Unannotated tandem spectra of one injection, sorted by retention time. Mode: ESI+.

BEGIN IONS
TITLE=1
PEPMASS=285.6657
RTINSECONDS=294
146.134 30
207.118 34
215.117 38
224.119 100
242.138 30
251.147 39
254.141 29
263.151 82
265.130 39
272.156 79
END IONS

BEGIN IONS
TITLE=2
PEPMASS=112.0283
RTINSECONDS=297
79.017 15
84.011 14
88.023 11
93.022 26
93.926 16
97.029 12
98.004 15
101.035 13
108.957 10
112.030 100
END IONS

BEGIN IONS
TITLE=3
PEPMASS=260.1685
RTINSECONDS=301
131.005 69
149.011 85
156.175 48
175.032 35
184.991 100
186.985 48
202.997 40
223.051 39
243.143 68
244.150 31
END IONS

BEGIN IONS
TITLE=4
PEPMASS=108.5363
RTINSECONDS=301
87.004 100
90.949 7
96.009 35
98.982 6
END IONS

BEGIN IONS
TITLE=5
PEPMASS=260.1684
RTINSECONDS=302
131.001 41
149.011 43
150.015 14
156.175 17
184.985 14
186.985 14
202.997 18
214.170 16
223.047 18
260.170 100
END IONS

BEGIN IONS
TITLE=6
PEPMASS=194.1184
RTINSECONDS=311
82.065 12
83.074 16
84.079 20
100.991 13
129.988 13
135.045 40
136.048 12
168.975 20
177.024 16
194.120 100
END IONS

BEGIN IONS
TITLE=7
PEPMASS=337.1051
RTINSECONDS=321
97.065 10
181.987 12
247.997 11
281.961 16
288.974 14
300.891 12
321.952 11
328.220 12
335.217 15
337.104 100
END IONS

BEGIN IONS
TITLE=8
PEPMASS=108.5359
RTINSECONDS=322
86.001 43
90.944 100
93.018 93
END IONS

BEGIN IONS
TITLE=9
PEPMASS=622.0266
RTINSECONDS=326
215.176 3
274.930 4
310.999 4
393.955 11
475.974 5
477.993 7
540.003 7
558.005 6
603.069 4
622.028 100
END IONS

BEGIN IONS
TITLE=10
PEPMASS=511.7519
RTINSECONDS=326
163.150 9
279.036 13
335.034 10
425.098 11
481.091 12
482.087 6
491.244 15
500.245 100
500.749 37
501.247 15
END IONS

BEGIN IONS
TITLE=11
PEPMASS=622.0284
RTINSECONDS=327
247.940 4
290.931 4
393.965 7
457.983 5
458.117 4
475.993 4
477.986 5
540.013 11
558.020 4
622.031 100
END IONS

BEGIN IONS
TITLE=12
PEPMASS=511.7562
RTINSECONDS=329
183.046 16
185.016 20
202.034 18
219.122 15
469.513 17
469.575 16
481.090 47
500.245 100
500.751 84
501.250 45
END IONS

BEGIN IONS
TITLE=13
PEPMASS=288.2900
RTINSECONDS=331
88.076 9
95.086 9
113.060 10
115.035 8
155.937 11
202.018 9
268.270 12
282.182 12
286.282 17
288.291 100
END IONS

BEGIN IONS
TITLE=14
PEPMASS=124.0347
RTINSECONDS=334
80.049 100
96.042 64
121.032 84
END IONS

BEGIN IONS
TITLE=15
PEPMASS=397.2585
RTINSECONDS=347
119.072 12
149.058 34
163.112 45
219.175 30
267.123 100
268.128 11
285.134 68
286.136 17
323.185 21
341.193 27
END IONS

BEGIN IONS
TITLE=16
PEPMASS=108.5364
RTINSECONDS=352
86.004 9
87.006 15
95.009 25
97.511 5
98.512 100
99.534 7
106.512 10
END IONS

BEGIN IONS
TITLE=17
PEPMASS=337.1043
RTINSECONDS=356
188.026 15
218.941 14
247.959 16
270.014 19
293.146 15
294.959 18
306.994 14
331.237 16
335.221 29
337.104 100
END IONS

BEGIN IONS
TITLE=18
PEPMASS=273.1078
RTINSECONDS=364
139.035 46
149.017 22
169.053 28
178.060 30
206.071 51
214.072 21
236.091 43
245.096 53
254.096 19
273.107 100
END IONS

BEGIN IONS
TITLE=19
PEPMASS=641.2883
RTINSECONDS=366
119.085 16
153.031 7
166.038 15
233.078 21
242.081 12
300.114 31
367.148 15
434.186 100
434.688 68
435.188 10
END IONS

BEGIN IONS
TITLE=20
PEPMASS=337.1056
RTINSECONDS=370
264.945 9
277.075 12
291.990 11
296.999 12
305.013 11
315.976 13
319.286 11
335.149 13
335.222 36
337.106 100
END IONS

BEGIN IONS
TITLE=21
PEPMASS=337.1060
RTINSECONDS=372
169.022 12
192.881 12
198.991 13
218.956 14
277.153 11
288.147 13
322.088 14
331.215 17
335.216 59
337.102 100
END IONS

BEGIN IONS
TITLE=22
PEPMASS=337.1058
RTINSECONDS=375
99.988 9
153.052 8
195.098 10
207.135 9
209.913 8
250.279 9
256.004 8
300.939 8
335.235 19
337.107 100
END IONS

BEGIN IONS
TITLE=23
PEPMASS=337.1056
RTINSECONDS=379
130.997 8
176.022 11
185.011 9
253.011 8
258.017 8
287.808 9
293.208 8
302.946 9
335.216 25
337.104 100
END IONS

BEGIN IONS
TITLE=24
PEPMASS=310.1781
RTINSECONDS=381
123.117 7
137.969 9
221.041 7
233.966 7
251.020 9
260.984 10
275.943 11
275.988 6
293.226 7
310.181 100
END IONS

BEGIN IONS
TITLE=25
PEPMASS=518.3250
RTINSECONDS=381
104.110 8
184.075 100
185.081 13
283.100 7
297.992 5
335.186 6
416.953 5
423.232 6
500.319 6
518.330 62
END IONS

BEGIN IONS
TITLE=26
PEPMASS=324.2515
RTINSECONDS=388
140.067 12
169.984 13
198.952 14
227.077 12
229.963 13
237.065 14
240.012 21
250.225 13
275.949 15
324.254 100
END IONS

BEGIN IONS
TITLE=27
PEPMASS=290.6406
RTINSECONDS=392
104.107 58
125.001 84
147.041 71
154.943 91
184.064 100
190.965 64
255.035 65
259.026 58
278.097 95
284.910 56
END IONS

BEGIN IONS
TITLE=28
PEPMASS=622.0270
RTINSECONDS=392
104.106 5
203.992 4
204.968 4
338.115 5
351.971 4
361.139 5
535.080 5
558.009 4
619.391 5
622.029 100
END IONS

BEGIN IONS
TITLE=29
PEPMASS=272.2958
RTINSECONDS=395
109.100 4
151.150 6
168.057 4
170.004 4
204.937 5
208.234 4
235.202 5
238.239 4
253.181 4
272.294 100
END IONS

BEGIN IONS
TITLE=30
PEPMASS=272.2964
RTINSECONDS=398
95.085 5
174.044 8
174.963 5
184.068 9
201.018 8
229.983 7
233.993 8
235.192 4
261.931 5
272.296 100
END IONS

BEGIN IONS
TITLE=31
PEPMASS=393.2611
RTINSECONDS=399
167.034 8
182.876 10
267.135 10
272.007 9
295.984 7
337.240 8
375.246 8
391.244 18
391.420 8
393.259 100
END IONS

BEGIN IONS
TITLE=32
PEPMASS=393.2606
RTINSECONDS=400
140.063 16
198.858 19
270.126 18
311.200 13
324.949 11
333.870 12
338.996 14
355.214 11
366.221 20
393.259 100
END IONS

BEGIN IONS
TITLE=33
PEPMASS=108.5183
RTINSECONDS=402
87.000 100
96.011 55
97.000 55
105.016 70
END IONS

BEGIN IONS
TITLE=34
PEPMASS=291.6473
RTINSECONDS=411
86.093 57
104.107 100
123.962 42
131.004 77
162.993 47
167.073 47
181.024 83
200.925 64
208.111 53
283.149 62
END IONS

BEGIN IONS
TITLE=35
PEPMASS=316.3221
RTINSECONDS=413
106.085 6
118.085 5
149.055 15
154.939 10
254.301 9
296.297 65
297.297 26
298.316 9
314.309 46
316.321 100
END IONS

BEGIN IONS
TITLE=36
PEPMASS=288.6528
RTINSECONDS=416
95.083 22
104.105 79
124.999 42
150.038 24
184.074 100
196.927 22
214.943 31
240.102 47
256.004 37
263.250 29
END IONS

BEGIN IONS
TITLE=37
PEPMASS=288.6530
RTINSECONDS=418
91.056 38
104.108 27
125.002 28
184.074 100
198.972 46
214.937 41
240.100 68
256.012 71
274.018 48
287.127 32
END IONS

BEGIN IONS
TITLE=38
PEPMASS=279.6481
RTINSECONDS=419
95.085 34
104.109 48
118.920 18
162.949 28
180.962 30
184.075 100
190.961 29
198.966 35
236.934 17
240.098 23
END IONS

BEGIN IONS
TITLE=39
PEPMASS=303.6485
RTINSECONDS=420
95.085 100
107.084 50
146.012 74
167.050 63
184.067 54
194.936 61
213.028 54
267.104 74
273.986 80
286.960 57
END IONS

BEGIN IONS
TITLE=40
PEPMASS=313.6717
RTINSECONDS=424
167.039 23
184.078 52
210.917 14
236.975 15
240.097 74
267.138 15
276.692 22
277.162 21
296.296 15
313.670 100
END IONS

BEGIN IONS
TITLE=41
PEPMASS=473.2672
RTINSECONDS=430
161.128 11
172.956 25
228.982 12
308.944 19
313.272 67
415.222 15
433.233 100
434.241 27
450.197 10
473.265 33
END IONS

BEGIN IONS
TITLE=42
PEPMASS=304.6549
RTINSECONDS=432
104.103 97
161.133 74
162.945 81
167.043 87
216.977 74
239.156 90
262.060 94
277.147 81
295.142 100
302.811 74
END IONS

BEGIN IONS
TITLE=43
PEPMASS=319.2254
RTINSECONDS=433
184.073 19
199.936 13
201.933 17
295.147 24
296.154 17
301.217 26
306.668 30
316.023 12
317.206 18
319.224 100
END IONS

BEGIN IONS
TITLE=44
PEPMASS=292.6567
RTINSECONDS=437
104.103 83
151.101 37
162.949 54
184.074 100
185.083 57
187.047 32
231.214 43
240.099 93
254.112 32
274.127 33
END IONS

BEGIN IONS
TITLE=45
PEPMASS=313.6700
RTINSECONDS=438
125.000 27
149.064 23
154.943 21
184.069 26
193.086 21
212.240 24
240.099 23
277.159 37
287.969 21
313.673 100
END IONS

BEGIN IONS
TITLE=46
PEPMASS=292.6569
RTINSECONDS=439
93.070 100
104.107 71
135.113 89
136.930 91
149.961 71
162.948 77
168.042 94
184.906 71
192.925 74
277.157 89
END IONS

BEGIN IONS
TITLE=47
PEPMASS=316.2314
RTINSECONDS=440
90.036 5
102.057 5
123.017 5
149.063 14
196.189 5
212.241 26
227.010 5
270.229 15
299.203 10
316.230 100
END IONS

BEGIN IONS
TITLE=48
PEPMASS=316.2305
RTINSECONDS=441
81.072 11
104.996 11
149.062 21
168.089 10
177.008 11
188.927 10
212.240 32
245.138 10
314.179 10
316.234 100
END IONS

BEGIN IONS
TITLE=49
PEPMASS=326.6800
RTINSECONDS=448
125.003 81
136.932 53
167.067 66
172.951 49
184.072 99
228.983 100
240.104 65
249.175 57
290.166 100
326.680 60
END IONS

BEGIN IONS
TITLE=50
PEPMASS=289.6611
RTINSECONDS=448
81.070 25
93.069 36
175.047 30
184.075 33
223.998 21
240.104 100
256.005 52
274.014 22
281.139 25
288.144 45
END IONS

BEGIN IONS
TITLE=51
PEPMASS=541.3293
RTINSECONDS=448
104.107 70
184.075 14
198.967 6
339.292 10
475.214 12
485.262 72
486.269 13
504.344 11
511.788 5
541.331 100
END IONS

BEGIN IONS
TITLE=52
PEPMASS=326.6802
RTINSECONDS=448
97.103 9
104.108 22
184.074 48
198.972 14
242.969 12
270.063 11
281.157 17
290.159 100
301.682 11
326.683 30
END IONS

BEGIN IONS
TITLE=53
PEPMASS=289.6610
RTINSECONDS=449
93.071 15
109.106 23
125.102 13
184.074 40
185.012 16
196.928 19
219.148 15
240.100 100
252.968 20
262.139 15
END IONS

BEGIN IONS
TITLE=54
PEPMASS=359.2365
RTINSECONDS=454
115.059 8
130.053 9
198.224 14
211.072 10
256.212 42
296.125 10
311.104 9
341.181 12
357.263 9
359.239 100
END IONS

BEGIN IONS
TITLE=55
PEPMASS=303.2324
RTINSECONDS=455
91.053 20
95.086 16
244.987 16
246.977 16
249.108 15
262.989 15
271.136 22
271.845 15
281.162 28
303.236 100
END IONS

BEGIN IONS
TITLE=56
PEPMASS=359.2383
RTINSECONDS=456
198.203 9
198.224 15
215.176 7
256.213 61
267.111 7
288.834 7
300.139 8
344.210 7
357.237 8
359.235 100
END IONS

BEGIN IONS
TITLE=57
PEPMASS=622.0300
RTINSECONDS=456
230.075 4
351.963 11
393.975 5
411.982 6
475.996 4
540.006 7
558.023 5
582.858 5
619.368 10
622.029 100
END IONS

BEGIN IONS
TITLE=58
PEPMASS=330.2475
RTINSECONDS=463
97.100 11
116.070 8
153.007 7
161.134 7
163.113 11
167.169 8
226.252 13
306.985 7
313.222 8
330.250 100
END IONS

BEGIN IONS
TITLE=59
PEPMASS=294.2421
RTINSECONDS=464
88.024 23
96.094 22
118.917 21
172.951 23
176.136 21
184.070 100
240.100 31
272.993 23
277.220 66
294.238 41
END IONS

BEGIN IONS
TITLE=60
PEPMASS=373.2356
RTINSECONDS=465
141.129 15
196.993 16
219.091 15
273.124 15
306.069 20
352.181 24
353.209 15
356.267 14
371.277 45
373.234 100
END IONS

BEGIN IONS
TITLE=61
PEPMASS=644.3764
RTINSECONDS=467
152.069 31
188.091 17
206.103 15
341.305 69
542.321 14
549.254 14
560.338 29
608.357 26
626.372 29
644.384 100
END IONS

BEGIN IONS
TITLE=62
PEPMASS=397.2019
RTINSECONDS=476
107.083 16
119.086 71
133.063 25
135.080 100
149.092 15
207.099 74
263.133 47
337.408 17
372.207 19
395.278 30
END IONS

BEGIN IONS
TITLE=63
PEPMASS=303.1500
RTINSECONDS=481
88.039 65
118.923 62
136.931 99
154.942 90
172.951 52
190.965 100
192.959 45
210.972 62
228.977 77
292.143 59
END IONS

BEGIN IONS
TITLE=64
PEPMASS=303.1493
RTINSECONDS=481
88.038 51
118.921 22
136.932 62
154.944 74
172.956 60
190.962 100
228.979 65
246.988 29
279.154 44
292.144 69
END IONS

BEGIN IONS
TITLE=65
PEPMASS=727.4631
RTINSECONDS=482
171.061 2
184.074 2
200.105 2
248.212 2
341.311 2
477.230 2
641.358 3
708.358 2
724.516 3
727.462 100
END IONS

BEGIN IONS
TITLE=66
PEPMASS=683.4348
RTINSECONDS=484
362.071 1
402.093 1
445.086 1
477.230 1
482.328 3
529.268 2
597.277 2
597.321 2
680.487 2
683.435 100
END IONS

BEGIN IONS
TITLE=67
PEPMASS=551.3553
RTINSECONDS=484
199.095 2
207.997 2
341.300 2
425.216 2
461.267 3
537.013 2
548.227 1
548.294 14
549.301 5
551.357 100
END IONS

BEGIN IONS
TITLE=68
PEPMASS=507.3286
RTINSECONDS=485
341.303 2
342.314 2
367.319 3
421.224 4
443.254 2
461.268 9
462.272 3
504.307 10
505.307 4
507.331 100
END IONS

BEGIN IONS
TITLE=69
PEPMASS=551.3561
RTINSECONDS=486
208.001 1
223.912 1
287.149 1
341.310 4
461.265 4
462.265 1
537.003 2
548.299 14
549.300 3
551.356 100
END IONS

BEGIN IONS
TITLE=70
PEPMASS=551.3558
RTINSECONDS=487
341.305 4
342.304 2
443.250 3
461.269 6
524.381 3
537.000 4
548.299 17
548.379 3
549.300 5
551.357 100
END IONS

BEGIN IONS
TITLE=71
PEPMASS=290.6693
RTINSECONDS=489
99.118 49
109.102 61
112.994 67
139.887 47
159.076 53
168.077 55
227.087 53
269.126 53
281.790 100
281.873 65
END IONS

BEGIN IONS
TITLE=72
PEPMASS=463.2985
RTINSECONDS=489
104.106 3
127.014 9
140.068 6
155.010 10
183.039 14
184.076 4
337.275 21
338.279 6
445.185 3
463.305 100
END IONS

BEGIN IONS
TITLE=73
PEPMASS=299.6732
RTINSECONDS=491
86.095 27
115.051 34
123.116 43
184.075 87
198.977 44
226.138 29
259.166 28
280.949 33
291.169 100
299.676 85
END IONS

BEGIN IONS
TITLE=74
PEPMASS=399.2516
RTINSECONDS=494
129.098 3
131.003 5
215.126 3
299.323 3
335.193 2
372.233 3
378.001 3
391.215 3
397.340 3
399.252 100
END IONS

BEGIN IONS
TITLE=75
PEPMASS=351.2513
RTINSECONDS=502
160.919 11
181.050 11
225.977 15
230.140 13
262.233 11
287.910 11
307.151 12
313.295 11
349.171 16
351.255 100
END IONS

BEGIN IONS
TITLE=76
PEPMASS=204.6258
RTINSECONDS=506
81.070 28
131.004 40
135.120 14
149.012 76
167.022 51
184.113 20
193.118 100
198.960 10
202.097 11
202.120 38
END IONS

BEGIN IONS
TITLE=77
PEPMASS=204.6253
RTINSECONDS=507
83.087 10
131.002 19
149.012 19
151.150 8
167.023 29
184.117 15
186.117 5
193.118 100
194.119 7
202.123 19
END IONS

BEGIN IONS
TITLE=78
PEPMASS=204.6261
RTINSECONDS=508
83.085 5
95.086 4
121.100 4
131.003 23
149.014 37
165.166 5
166.995 4
167.025 12
184.112 7
193.118 100
END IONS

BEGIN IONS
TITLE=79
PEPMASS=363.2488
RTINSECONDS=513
83.085 8
130.996 9
231.111 8
258.131 8
267.193 7
303.903 8
304.919 7
340.913 8
357.821 10
363.252 100
END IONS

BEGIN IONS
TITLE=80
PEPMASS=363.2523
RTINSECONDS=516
87.038 7
188.012 8
190.987 7
209.138 12
224.980 7
235.077 7
324.073 9
349.057 8
361.234 12
363.252 100
END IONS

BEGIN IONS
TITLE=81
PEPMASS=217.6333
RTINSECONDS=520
100.993 16
123.118 13
131.000 36
149.012 82
153.934 21
167.023 89
175.150 22
197.031 18
197.121 62
206.126 100
END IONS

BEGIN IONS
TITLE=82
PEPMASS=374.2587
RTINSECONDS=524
81.072 10
131.001 11
149.021 12
197.126 8
223.052 14
243.146 8
337.201 15
337.268 10
355.217 13
374.259 100
END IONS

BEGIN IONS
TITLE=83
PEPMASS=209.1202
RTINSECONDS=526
91.055 6
119.088 10
131.002 16
143.088 7
149.013 16
167.022 26
172.100 9
181.105 18
200.113 5
209.119 100
END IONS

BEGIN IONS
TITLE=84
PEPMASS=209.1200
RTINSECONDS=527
131.003 16
142.043 6
144.001 13
149.012 42
153.078 8
166.106 7
167.024 14
181.105 7
182.113 6
209.122 100
END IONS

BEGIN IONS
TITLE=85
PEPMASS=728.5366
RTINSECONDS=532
319.196 2
337.206 9
374.259 39
374.761 17
375.264 5
377.267 100
378.271 17
551.398 25
551.900 19
552.400 6
END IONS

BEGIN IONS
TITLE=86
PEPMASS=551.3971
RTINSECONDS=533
131.002 11
149.012 12
197.120 10
206.125 12
337.208 22
355.219 7
374.258 100
374.761 66
548.479 6
551.401 16
END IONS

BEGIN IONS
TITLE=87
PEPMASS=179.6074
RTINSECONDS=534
81.072 5
111.070 6
148.968 5
149.090 6
161.147 6
168.100 77
170.090 5
177.106 100
177.184 6
177.222 8
END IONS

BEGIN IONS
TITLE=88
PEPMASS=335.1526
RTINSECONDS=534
155.000 15
174.992 17
189.012 29
197.122 19
206.127 17
225.044 37
279.094 22
295.100 15
333.154 60
335.154 100
END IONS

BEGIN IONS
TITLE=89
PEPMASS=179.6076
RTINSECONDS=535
81.070 21
107.082 5
127.979 5
131.062 6
159.095 8
164.114 7
168.099 67
169.096 5
174.091 5
177.104 100
END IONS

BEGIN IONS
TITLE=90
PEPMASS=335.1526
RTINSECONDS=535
169.019 20
174.993 30
189.005 48
223.028 22
225.046 27
227.057 30
243.054 39
279.090 32
333.150 74
335.150 100
END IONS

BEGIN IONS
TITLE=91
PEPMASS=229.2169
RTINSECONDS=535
75.044 8
81.062 12
101.064 8
104.080 8
117.078 12
125.097 8
159.106 8
181.980 11
204.969 13
229.219 100
END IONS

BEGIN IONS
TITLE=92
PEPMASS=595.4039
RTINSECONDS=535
317.180 54
318.181 9
335.189 100
336.193 20
337.191 3
353.197 3
358.205 3
595.405 4
END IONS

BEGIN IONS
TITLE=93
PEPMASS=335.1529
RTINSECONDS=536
154.996 23
169.000 21
169.017 17
189.004 26
191.006 17
199.005 22
279.088 22
281.097 18
333.152 76
335.152 100
END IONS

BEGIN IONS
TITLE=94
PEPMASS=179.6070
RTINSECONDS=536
95.083 10
124.048 11
126.043 10
145.092 11
158.072 15
159.094 22
168.100 75
169.101 10
173.043 9
177.104 100
END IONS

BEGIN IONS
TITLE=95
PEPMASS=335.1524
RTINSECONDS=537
140.979 31
147.976 32
157.016 37
166.991 36
189.002 38
197.124 46
227.041 35
263.240 34
333.149 72
335.152 100
END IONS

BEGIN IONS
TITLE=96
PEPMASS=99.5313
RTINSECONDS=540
79.019 49
92.946 32
96.011 100
97.010 86
END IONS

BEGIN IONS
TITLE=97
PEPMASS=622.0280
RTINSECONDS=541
204.083 5
290.921 3
393.971 4
414.980 3
475.993 3
477.984 5
540.009 11
558.008 6
619.345 4
622.029 100
END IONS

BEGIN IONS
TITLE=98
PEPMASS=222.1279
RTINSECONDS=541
95.085 21
112.990 13
131.005 19
137.962 9
149.021 11
159.118 9
160.126 13
170.959 10
174.900 9
222.128 100
END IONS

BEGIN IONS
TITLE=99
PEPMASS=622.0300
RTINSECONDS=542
274.935 4
365.273 6
393.965 4
413.978 5
439.091 5
477.981 4
540.005 6
541.011 4
619.364 10
622.028 100
END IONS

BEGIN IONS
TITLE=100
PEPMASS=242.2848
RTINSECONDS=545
85.102 4
158.889 3
176.025 7
218.983 7
228.878 6
230.017 7
242.288 100
END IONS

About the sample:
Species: Mus musculus
MS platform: maXis
Treatment: poly I:C, Streptococcus
Material: small intestine
Dataset: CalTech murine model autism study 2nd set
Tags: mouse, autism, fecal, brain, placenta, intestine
